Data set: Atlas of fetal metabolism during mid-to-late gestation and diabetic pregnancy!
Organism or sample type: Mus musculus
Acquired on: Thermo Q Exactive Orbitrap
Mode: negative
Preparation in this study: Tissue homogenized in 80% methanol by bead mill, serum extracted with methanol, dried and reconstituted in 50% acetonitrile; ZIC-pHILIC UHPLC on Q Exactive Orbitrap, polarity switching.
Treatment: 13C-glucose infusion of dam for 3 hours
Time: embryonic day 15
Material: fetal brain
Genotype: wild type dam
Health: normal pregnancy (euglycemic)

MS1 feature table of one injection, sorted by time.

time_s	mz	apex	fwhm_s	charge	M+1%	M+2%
1106	99.0050	2.0e4	41	-	-	-
1109	456.8332	1.7e5	17	-	-	-
1109	372.8768	4.1e4	14	-	-	-
1109	328.8871	4.1e4	14	-	-	-
1109	418.8387	2.9e4	14	-	-	-
1113	288.8950	1.7e5	17	-	-	-
1113	178.9328	8.3e4	27	-	-	-
1113	187.9332	8.1e4	24	-	-	-
1113	246.9031	6.1e4	21	-	-	-
1113	266.9131	4.1e4	21	-	-	-
1113	282.9023	3.1e4	14	-	-	-
1113	146.9854	2.0e4	17	-	-	-
1113	180.9509	1.5e4	14	-	-	-
1116	448.7885	2.5e5	14	-	-	-
1116	382.8169	1.7e5	17	-	-	-
1116	216.9299	6.8e4	34	-	-	-
1116	116.9713	6.5e4	14	-	-	-
1116	388.8510	6.1e4	14	-	-	-
1116	426.8070	6.0e4	14	-	-	-
1116	466.7599	4.8e4	17	-	-	-
1116	328.8484	4.8e4	17	-	-	-
1116	306.8669	3.5e4	34	-	-	-
1116	384.8147	3.2e4	17	-	-	-
1119	304.8688	2.6e5	27	-	-	-
1119	464.7621	1.7e5	14	-	-	-
1119	564.7186	7.0e4	17	-	-	-
1119	504.7806	5.2e4	28	-	-	-
1119	138.8964	4.5e4	14	-	-	-
1119	160.9403	4.2e4	14	-	-	-
1119	269.8794	3.7e4	34	-	-	-
1119	182.8649	2.3e4	14	-	-	-
1119	93.0163	2.1e4	567	-	-	-
1119	366.8687	2.1e4	14	-	-	-
1123	398.7907	1.6e5	34	-	-	-
1123	480.7361	1.6e5	31	-	-	-
1123	404.8247	1.2e5	27	-	-	-
1123	442.7807	1.1e5	31	-	-	-
1123	262.8772	9.9e4	34	-	-	-
1123	344.8224	8.0e4	34	-	-	-
1123	580.6927	6.7e4	45	-	-	-
1123	158.9488	5.3e4	38	-	-	-
1123	542.7358	5.3e4	24	-	-	-
1123	400.7887	4.4e4	35	-	-	-
1123	602.6738	4.1e4	31	-	-	-
1123	664.6740	3.8e4	21	-	-	-
1123	298.8755	3.4e4	38	-	-	-
1123	444.7784	3.1e4	38	-	-	-
1123	582.6903	3.1e4	38	-	-	-
1126	238.8969	1.6e5	28	-	-	-
1126	161.9561	1.1e5	34	-	-	-
1126	72.9521	8.7e4	31	-	-	-
1126	160.9694	7.7e4	17	-	-	-
1126	72.9744	7.7e4	17	-	-	-
1126	266.0100	6.6e4	90	-	-	-
1126	482.7342	6.0e4	31	-	-	-
1126	642.6922	4.0e4	20	-	-	-
1126	384.8410	3.3e4	42	-	-	-
1126	224.8825	3.2e4	17	-	-	-
1126	184.9514	3.1e4	103	-	-	-
1126	138.9234	3.1e4	24	-	-	-
1126	220.9744	3.1e4	35	-	-	-
1126	508.7317	2.9e4	45	-	-	-
1126	780.6043	2.9e4	24	-	-	-
1126	536.7014	2.7e4	41	-	-	-
1126	163.9354	2.7e4	27	-	-	-
1126	682.6465	2.2e4	34	-	-	-
1130	458.7547	2.3e5	27	-	-	-
1130	242.8942	2.1e5	27	-	-	-
1130	414.7648	2.0e5	27	-	-	-
1130	97.9824	1.5e5	38	-	-	-
1130	116.9616	1.2e5	31	-	-	-
1130	382.8429	1.2e5	31	-	-	-
1130	194.9481	1.1e5	66	-	-	-
1130	134.9687	1.0e5	42	-	-	-
1130	160.8941	9.9e4	28	-	-	-
1130	182.9557	9.2e4	127	-	-	-
1130	160.9251	9.2e4	38	-	-	-
1130	596.6662	9.1e4	41	-	-	-
1130	285.8532	8.4e4	27	-	-	-
1130	116.9905	8.2e4	55	-	-	-
1130	244.9309	7.9e4	38	-	-	-
1130	416.7626	7.5e4	27	-	-	-
1130	116.9637	7.4e4	38	-	-	-
1130	159.9640	7.3e4	27	-	-	-
1130	198.8307	7.2e4	31	-	-	-
1130	498.7082	7.1e4	41	-	-	-
1130	620.7103	6.8e4	38	-	-	-
1130	198.8721	6.7e4	31	-	-	-
1130	198.9118	6.6e4	27	-	-	-
1130	460.7526	6.5e4	38	-	-	-
1130	236.7653	6.4e4	24	-	-	-
1130	236.8714	6.3e4	17	-	-	-
1130	160.9537	6.0e4	34	-	-	-
1130	202.9004	5.9e4	27	-	-	-
1130	376.8090	5.5e4	24	-	-	-
1130	179.9094	5.4e4	28	-	-	-
1130	119.0003	5.4e4	31	-	-	-
1130	154.8634	5.4e4	24	-	-	-
1130	696.6224	5.1e4	41	-	-	-
1130	284.8849	5.1e4	31	-	-	-
1130	176.9377	4.5e4	49	-	-	-
1130	560.7085	4.4e4	27	-	-	-
1130	634.6218	4.2e4	38	-	-	-
1130	680.6471	4.2e4	24	-	-	-
1130	114.9788	4.1e4	31	-	-	-
1130	138.8971	3.8e4	24	-	-	-
1130	244.8922	3.8e4	24	-	-	-
1130	179.9283	3.5e4	28	-	-	-
1130	618.6475	3.5e4	27	-	-	-
1130	74.9725	3.5e4	31	-	-	-
1130	280.8493	3.3e4	24	-	-	-
1130	138.9901	3.2e4	27	-	-	-
1130	834.5332	3.1e4	31	-	-	-
1130	160.9759	3.0e4	38	-	-	-
1130	144.9532	3.0e4	35	-	-	-
1130	569.7006	2.9e4	34	-	-	-
1130	138.9213	2.9e4	38	-	-	-
1130	718.6028	2.6e4	48	-	-	-
1130	720.6658	2.6e4	52	-	-	-
1130	856.5141	2.3e4	41	-	-	-
1130	95.9596	2.2e4	41	-	-	-
1130	138.9815	2.2e4	247	-	-	-
1130	818.5591	2.2e4	48	-	-	-
1130	734.5771	2.1e4	52	-	-	-
1130	182.8654	2.1e4	17	-	-	-
1130	365.9656	1.9e4	77	-	-	-
1133	116.9539	2.3e5	31	-	-	-
1133	115.9741	2.2e5	31	1	13	8
1133	177.9302	2.1e5	27	-	-	-
1133	536.7282	2.1e5	28	-	-	-
1133	256.8691	1.8e5	24	-	-	-
1133	496.7101	1.8e5	45	-	-	-
1133	376.7702	1.7e5	24	-	-	-
1133	520.7543	1.6e5	31	-	-	-
1133	360.8611	1.5e5	24	-	-	-
1133	240.8566	1.4e5	24	-	-	-
1133	232.9043	1.1e5	34	-	-	-
1133	222.9229	1.1e5	41	-	-	-
1133	512.6837	1.1e5	52	-	-	-
1133	558.7103	1.0e5	38	-	-	-
1133	476.7263	9.7e4	28	-	-	-
1133	116.9410	9.6e4	35	-	-	-
1133	538.7266	9.6e4	28	-	-	-
1133	174.9228	9.5e4	24	-	-	-
1133	98.9472	9.2e4	27	-	-	-
1133	498.7728	8.9e4	24	-	-	-
1133	636.6846	8.8e4	31	-	-	-
1133	574.6840	8.6e4	38	-	-	-
1133	658.6663	7.8e4	41	-	-	-
1133	150.9580	6.8e4	49	-	-	-
1133	392.7832	5.9e4	20	-	-	-
1133	612.6399	5.6e4	41	-	-	-
1133	203.9073	5.4e4	28	-	-	-
1133	184.9334	5.3e4	112	-	-	-
1133	401.7831	5.0e4	17	-	-	-
1133	196.9248	4.7e4	31	-	-	-
1133	660.6645	4.6e4	34	-	-	-
1133	130.9738	4.5e4	31	-	-	-
1133	598.6645	4.3e4	52	-	-	-
1133	576.6823	4.2e4	45	-	-	-
1133	141.9534	4.2e4	31	-	-	-
1133	134.9241	3.9e4	34	-	-	-
1133	676.6377	3.8e4	45	-	-	-
1133	440.7687	3.7e4	24	-	-	-
1133	296.8228	3.7e4	24	-	-	-
1133	340.8291	3.2e4	34	-	-	-
1133	362.8589	3.2e4	24	-	-	-
1133	182.9092	3.2e4	31	-	-	-
1133	219.8812	3.1e4	20	-	-	-
1133	698.6202	3.0e4	28	-	-	-
1133	622.7091	2.9e4	27	-	-	-
1133	636.6200	2.8e4	31	-	-	-
1133	222.0198	2.7e4	55	-	-	-
1133	567.6956	2.7e4	35	-	-	-
1133	500.7711	2.6e4	28	-	-	-
1133	363.8274	2.6e4	24	-	-	-
1133	194.9358	2.0e4	59	-	-	-
1133	190.8908	2.0e4	34	-	-	-
1133	650.5952	1.8e4	45	-	-	-
1133	202.9064	1.7e4	14	-	-	-
1133	141.9782	1.7e4	20	-	-	-
1133	820.6230	1.7e4	21	-	-	-
1136	116.9446	2.5e5	21	-	-	-
1136	474.7283	2.1e5	28	-	-	-
1136	116.9625	1.9e5	38	-	-	-
1136	141.9722	1.8e5	38	-	-	-
1136	116.9466	1.4e5	17	-	-	-
1136	160.9706	1.1e5	24	-	-	-
1136	430.7384	1.1e5	28	-	-	-
1136	72.9750	1.1e5	28	-	-	-
1136	172.9159	1.0e5	94	-	-	-
1136	161.0027	1.0e5	41	-	-	-
1136	159.0051	9.9e4	35	-	-	-
1136	72.9847	9.7e4	45	-	-	-
1136	301.8273	9.4e4	24	-	-	-
1136	198.9346	8.7e4	28	-	-	-
1136	198.9796	7.9e4	31	-	-	-
1136	72.9612	7.7e4	45	-	-	-
1136	116.9747	7.6e4	38	-	-	-
1136	236.9003	7.0e4	24	-	-	-
